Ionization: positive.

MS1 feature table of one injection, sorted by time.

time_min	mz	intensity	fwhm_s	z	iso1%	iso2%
5.97	741.204	2.6e1	3	-	-	-
5.97	115.967	1.3e1	6	-	-	-
5.97	156.967	1.3e1	8	-	-	-
6.01	186.959	3.7e1	5	-	-	-
6.03	493.142	1.3e1	4	-	-	-
6.05	141.960	4.2e1	5	-	-	-
6.05	128.952	5.0e1	4	-	-	-
6.05	110.019	1.5e1	7	-	-	-
6.05	130.011	1.0e1	4	-	-	-
6.07	331.089	4.9e1	6	-	-	-
6.07	353.090	3.1e1	6	-	-	-
6.07	479.135	1.2e1	4	-	-	-
6.08	527.161	3.0e1	6	-	-	-
6.08	169.980	1.2e1	5	-	-	-
6.10	128.955	5.0e1	13	-	-	-
6.10	186.959	4.4e1	21	-	-	-
6.10	169.985	1.6e1	9	-	-	-
6.11	671.197	4.7e1	4	-	-	-
6.11	1702.302	6.4e0	4	-	-	-
6.11	393.091	1.9e1	5	-	-	-
6.11	672.190	1.7e1	5	-	-	-
6.12	158.010	1.4e1	8	-	-	-
6.12	102.016	7.1e0	6	-	-	-
6.13	111.020	5.2e1	52	-	-	-
6.13	824.344	1.0e1	3	-	-	-
6.15	171.997	1.4e1	5	-	-	-
6.15	115.969	1.3e1	10	-	-	-
6.16	817.228	1.4e1	4	-	-	-
6.17	111.023	5.1e1	4	-	-	-
6.17	111.984	2.3e1	7	-	-	-
6.18	159.967	1.7e1	3	-	-	-
6.19	1544.338	6.1e0	5	-	-	-
6.19	140.995	6.1e0	7	-	-	-
6.20	442.269	1.5e1	4	-	-	-
6.20	1572.080	1.3e1	4	-	-	-
6.20	114.971	1.2e1	6	-	-	-
6.20	111.521	7.1e0	9	-	-	-
6.21	110.018	1.7e1	15	-	-	-
6.22	184.982	8.1e0	5	-	-	-
6.22	113.968	4.8e1	4	-	-	-
